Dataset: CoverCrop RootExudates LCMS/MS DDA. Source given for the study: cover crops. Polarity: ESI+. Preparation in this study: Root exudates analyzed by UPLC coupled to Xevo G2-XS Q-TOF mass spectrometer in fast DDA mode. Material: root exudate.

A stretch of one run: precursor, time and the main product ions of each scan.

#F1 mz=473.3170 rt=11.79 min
mz,RA
455.156,527
446.250,500
360.254,527
305.176,999
287.193,527
257.084,666
246.997,500
245.083,638
245.070,555
211.002,666
194.116,555

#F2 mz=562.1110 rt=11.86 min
mz,RA
551.445,323
548.111,307
430.840,292
404.071,307
382.065,307
365.190,277
364.828,292
362.918,277
346.892,323
303.105,999
285.093,338
223.135,830
186.886,307

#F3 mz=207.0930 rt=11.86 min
mz,RA
178.071,68
165.113,206
150.031,122
149.089,87
148.099,177
148.088,999
124.087,434
107.077,66
98.962,249
97.962,190
84.963,260
84.958,258
83.061,406
66.039,101

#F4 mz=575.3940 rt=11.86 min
mz,RA
516.253,644
514.221,999
423.003,644
370.712,677
339.165,580
325.052,870
318.241,870
275.972,580
254.813,580
239.111,677

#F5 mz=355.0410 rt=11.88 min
mz,RA
295.906,284
291.150,336
271.132,315
268.002,694
267.853,284
266.996,810
254.869,999
254.857,389
210.875,252
199.059,305
184.986,263
180.872,263
170.159,368
151.079,778

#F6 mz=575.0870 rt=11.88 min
mz,RA
517.270,410
510.852,999
491.275,446
443.232,428
415.180,375
364.012,339
352.245,410
340.422,321
283.272,500

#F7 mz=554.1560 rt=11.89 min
mz,RA
371.101,158
356.072,231
355.071,999
297.083,32
281.052,186
266.997,112
224.062,58
223.064,361
207.033,79

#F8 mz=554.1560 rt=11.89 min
mz,RA
372.105,73
371.102,127
356.072,254
355.070,999
297.082,41
282.050,32
281.052,225
267.001,140
224.061,67
223.070,172
223.061,178
207.042,43
207.032,46

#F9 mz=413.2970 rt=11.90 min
mz,RA
397.327,400
396.182,839
369.008,479
356.070,939
355.077,540
331.123,419
301.073,439
297.114,439
286.834,439
267.008,999
259.121,400
217.109,599
211.149,579
201.054,400

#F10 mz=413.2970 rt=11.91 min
mz,RA
396.204,517
395.198,999
355.077,571
332.274,392
332.104,464
331.131,357
326.968,357
299.040,446
282.140,357
258.814,589
235.123,357
184.898,357
166.039,660
135.120,339

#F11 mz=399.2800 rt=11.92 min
mz,RA
359.226,999
354.333,536
335.159,634
326.991,463
315.160,610
234.973,439
217.084,439
209.121,805
203.094,585
178.130,439
173.078,439
157.065,561
131.080,439
130.004,610

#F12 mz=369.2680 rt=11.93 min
mz,RA
355.218,482
309.163,672
291.200,413
221.109,517
220.149,482
202.087,465
185.099,999
181.080,517
167.079,706
165.123,448
160.952,396
160.087,844
123.044,448
105.074,465

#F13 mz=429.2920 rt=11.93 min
mz,RA
389.303,999
389.278,703
347.989,925
318.207,666
311.283,999
291.114,888
245.076,999
205.091,777
184.890,666
180.069,888

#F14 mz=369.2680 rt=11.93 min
mz,RA
328.072,318
327.085,318
324.145,303
295.147,590
267.011,394
266.989,394
235.102,318
207.080,394
200.968,696
193.118,999
167.078,409
164.084,363
147.119,500
113.075,515

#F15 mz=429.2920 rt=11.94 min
mz,RA
389.266,880
371.250,928
369.235,500
345.169,428
319.224,523
314.714,904
259.167,428
203.022,999
186.908,452
158.963,476
155.048,666
119.088,428
107.046,476
64.971,571

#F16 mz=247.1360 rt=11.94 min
mz,RA
201.052,46
188.083,33
165.126,32
148.092,40
125.090,71
124.087,999
107.061,142

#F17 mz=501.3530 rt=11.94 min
mz,RA
460.295,549
441.738,312
421.272,362
371.219,262
296.173,549
295.180,999
277.158,674
274.151,287
261.106,337
259.090,262
244.165,287
243.127,237
222.220,275
218.905,225

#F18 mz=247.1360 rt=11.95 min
mz,RA
230.125,45
190.053,55
149.096,36
148.109,36
148.087,217
148.078,78
148.057,62
136.068,42
125.092,255
124.096,314
124.086,999
107.063,68
105.069,45
93.070,40

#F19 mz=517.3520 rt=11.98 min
mz,RA
413.845,419
385.821,360
291.891,559
217.031,559
204.954,400
167.979,999
151.098,559
55.021,379

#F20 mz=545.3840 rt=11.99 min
mz,RA
518.298,356
501.319,246
465.191,329
463.197,452
415.268,246
414.788,329
385.191,260
354.131,315
334.994,260
287.145,958
264.911,999
217.093,438
177.038,465

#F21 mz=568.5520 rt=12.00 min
mz,RA
536.070,257
495.329,231
455.539,310
362.062,302
312.335,999
312.320,236
311.297,381
284.298,541
283.267,523
282.857,284
256.264,492
181.098,612
176.029,328
104.998,479

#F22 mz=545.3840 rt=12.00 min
mz,RA
505.340,529
501.304,676
487.355,676
249.143,529
237.159,529
180.972,999

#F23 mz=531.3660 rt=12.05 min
mz,RA
525.593,787
522.350,999
513.250,726
472.285,817
401.176,726
392.359,605
351.210,878
345.815,605
312.795,545
303.227,545
287.081,545
236.091,787
161.060,605
128.955,636

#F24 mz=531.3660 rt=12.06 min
mz,RA
531.372,999
505.417,85
457.257,127
454.258,70
454.213,85
450.200,225
415.096,95
316.885,77
237.043,88
235.116,74
203.061,148
185.890,109
175.026,77
162.949,77

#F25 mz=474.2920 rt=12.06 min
mz,RA
456.301,55
447.258,96
419.257,142
418.254,107
368.279,46
363.202,51
362.202,328
362.188,999
306.127,297
285.142,67
273.119,82
256.207,44
250.055,51
178.900,51

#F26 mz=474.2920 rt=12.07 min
mz,RA
465.399,48
373.141,56
363.185,216
362.192,999
306.126,466
303.224,60
289.196,40
263.200,48
250.061,62
209.120,46
201.116,54
196.124,75
123.940,40
107.971,54

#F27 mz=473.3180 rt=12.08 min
mz,RA
473.312,103
458.305,69
456.927,168
432.017,76
418.251,165
418.229,72
409.327,100
403.162,82
391.151,86
362.190,999
306.130,82
247.088,206
246.226,79
245.088,72

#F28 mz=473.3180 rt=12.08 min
mz,RA
473.325,331
446.256,151
418.251,453
362.198,999
362.184,857
306.129,131
283.247,125
273.114,243
265.143,243
261.181,125
245.108,118
241.025,118
219.116,138
164.076,118

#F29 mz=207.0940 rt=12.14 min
mz,RA
165.118,171
149.093,105
148.089,999
137.136,122
125.094,217
124.967,262
124.088,661
120.964,127
118.064,84
98.964,206
84.957,97
84.068,64
83.061,401
66.033,64

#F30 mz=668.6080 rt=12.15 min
mz,RA
668.618,999
602.876,44
427.761,56
419.220,42
403.771,99
312.293,85
311.307,80
311.295,361
284.270,65
284.254,44
283.287,71
283.275,333
283.257,325
245.060,40

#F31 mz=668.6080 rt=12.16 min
mz,RA
628.380,53
622.332,80
597.298,51
473.157,46
323.216,51
322.681,63
312.297,263
311.301,999
284.273,256
283.271,776
283.259,264
261.049,46
258.819,46
82.069,48

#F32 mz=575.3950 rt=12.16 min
mz,RA
524.975,821
441.158,750
401.766,856
395.966,642
339.126,678
338.842,821
337.722,714
300.964,856
292.145,678
240.240,856
235.027,785
158.100,999
141.069,856
131.033,963

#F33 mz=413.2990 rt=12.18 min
mz,RA
397.187,452
395.183,792
373.164,415
355.099,452
265.144,358
248.113,415
217.116,358
217.081,999
207.048,377
165.123,377
163.075,377
115.110,377
109.099,622

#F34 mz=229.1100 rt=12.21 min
mz,RA
183.113,68
168.081,62
148.096,290
148.087,999
131.060,77
119.017,53
107.062,53
103.965,83

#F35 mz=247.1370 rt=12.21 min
mz,RA
189.144,49
165.116,50
165.105,48
149.092,42
148.094,104
148.082,68
125.088,135
124.088,999
107.060,92
81.074,31

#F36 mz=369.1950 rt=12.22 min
mz,RA
309.890,279
281.177,976
270.999,500
253.121,383
222.103,999
207.103,395
174.125,267
150.067,325
149.098,279
147.084,325
137.055,267
122.039,697
107.966,267
97.058,279

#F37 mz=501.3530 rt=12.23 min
mz,RA
462.231,402
379.810,846
363.970,430
319.139,291
315.268,375
300.069,389
295.180,944
295.167,604
279.116,347
278.743,375
277.182,999
261.119,555
217.196,361
217.043,430

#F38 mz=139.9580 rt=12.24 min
mz,RA
125.077,47
100.084,876
100.076,999
98.984,57
98.962,117
80.980,112
80.972,205
69.036,55
58.030,62
58.024,49

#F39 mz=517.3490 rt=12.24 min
mz,RA
500.227,542
480.306,514
462.192,514
393.212,571
328.805,514
261.041,514
249.252,600
243.144,800
219.024,514
198.870,999
184.981,542
133.107,971
132.984,542
74.098,771

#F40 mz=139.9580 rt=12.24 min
mz,RA
100.077,999
98.991,131
98.984,33
98.968,46
98.059,61
80.973,176
80.965,44
69.029,44
58.032,39

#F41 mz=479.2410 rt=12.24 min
mz,RA
479.237,169
371.101,73
367.139,326
319.169,107
318.164,999
299.106,121
265.181,96
263.159,79
262.151,70
262.138,93
183.082,104
157.071,211
156.054,379
155.099,70

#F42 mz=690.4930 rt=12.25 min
mz,RA
690.499,67
673.361,58
651.093,63
613.805,58
550.486,243
550.461,48
549.613,60
549.490,999
507.091,51
397.222,46
389.846,75
363.087,46
249.052,48
221.084,48

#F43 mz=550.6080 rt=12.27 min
mz,RA
491.364,514
453.004,571
422.214,599
406.139,571
383.172,599
361.076,514
334.248,571
334.212,884
297.835,999
244.856,599
238.870,514
224.024,514
143.984,628
71.083,542

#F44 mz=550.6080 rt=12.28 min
mz,RA
505.123,500
473.264,522
448.312,681
383.178,454
377.169,681
351.159,863
350.913,500
348.252,681
323.105,409
321.239,568
304.830,409
227.131,454
222.117,999
206.947,568

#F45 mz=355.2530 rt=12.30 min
mz,RA
315.093,824
292.042,368
271.201,438
254.867,947
254.186,368
209.150,351
167.063,368
166.107,403
165.091,561
164.878,631
150.063,999
137.058,544
136.057,438
93.035,561

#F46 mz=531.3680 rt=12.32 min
mz,RA
503.290,936
477.840,375
461.151,479
384.258,604
363.091,541
345.220,375
344.860,375
343.214,416
276.795,895
276.206,375
265.096,583
195.124,437
194.111,999
162.999,416

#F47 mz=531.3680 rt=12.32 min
mz,RA
515.231,533
489.154,466
486.273,510
473.126,444
451.240,488
385.290,400
343.210,466
323.145,910
238.939,400
225.880,400
194.120,999

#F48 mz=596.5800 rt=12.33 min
mz,RA
581.497,338
579.570,371
455.020,532
405.190,322
367.370,387
340.362,999
340.347,435
321.074,403
312.332,580
284.260,338
283.262,612
251.162,403
223.883,838
133.084,387

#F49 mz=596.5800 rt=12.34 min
mz,RA
596.578,999
578.592,342
516.170,313
470.111,150
430.951,157
340.369,335
340.354,548
297.186,157
283.275,337
283.260,399
267.196,199
257.272,178
247.120,150
180.994,171

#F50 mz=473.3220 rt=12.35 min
mz,RA
433.368,291
432.319,252
427.297,359
372.963,999
362.191,291
331.135,281
299.131,281
299.080,349
293.992,233
250.064,204
223.099,340
177.998,204
174.034,213
147.003,291

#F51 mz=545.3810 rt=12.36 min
mz,RA
520.612,200
517.315,280
367.253,210
356.282,220
350.199,200
335.789,200
328.144,460
319.236,310
317.175,210
291.068,220
282.886,999
183.099,190
183.065,190
152.975,250

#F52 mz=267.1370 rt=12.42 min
mz,RA
250.132,47
249.157,74
226.161,47
219.194,47
207.138,66
109.066,69
105.064,47
98.992,499
98.983,999
85.096,47
71.086,55

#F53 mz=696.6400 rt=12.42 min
mz,RA
679.454,63
640.281,72
621.383,66
451.274,149
410.250,66
359.221,84
355.191,72
337.927,63
312.314,72
312.296,131
311.296,999
311.282,335
283.259,60
198.862,75

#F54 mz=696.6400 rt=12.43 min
mz,RA
656.982,138
655.909,108
633.403,108
467.752,306
461.370,192
441.271,150
414.741,114
334.740,108
312.310,108
312.295,114
311.304,709
311.285,999
216.928,282

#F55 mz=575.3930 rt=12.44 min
mz,RA
575.399,999
559.397,53
476.174,82
430.264,47
422.301,53
372.112,91
370.137,47
325.097,49
256.830,73
255.872,51
253.121,55
251.065,175
218.920,55
197.095,62

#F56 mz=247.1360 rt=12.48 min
mz,RA
201.053,91
201.044,51
189.114,67
165.115,78
149.085,53
149.069,55
148.121,61
148.096,178
148.086,429
125.089,110
124.092,565
124.084,999
107.063,82
83.062,125

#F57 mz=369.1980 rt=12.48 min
mz,RA
335.230,447
309.169,417
305.205,373
287.160,462
243.959,343
195.102,388
191.153,999
191.106,328
179.066,358
151.076,313
150.107,388
135.083,388
125.030,432
82.945,358

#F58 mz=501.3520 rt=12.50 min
mz,RA
484.134,241
427.207,299
399.061,193
368.451,472
351.312,347
295.177,999
277.152,405
270.000,222
237.157,289
155.109,183
151.110,250
147.116,202
135.086,405
125.052,260

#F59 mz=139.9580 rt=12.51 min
mz,RA
100.075,999
98.983,44
98.978,65
98.963,51
98.066,63
82.061,51
80.974,588
72.082,71
69.035,190
57.937,109

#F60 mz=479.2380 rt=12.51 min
mz,RA
376.340,206
368.149,215
367.133,999
319.162,551
318.176,401
318.160,480
317.149,308
268.968,328
262.195,504
246.883,231
232.071,206
184.094,399
157.068,595
156.056,373
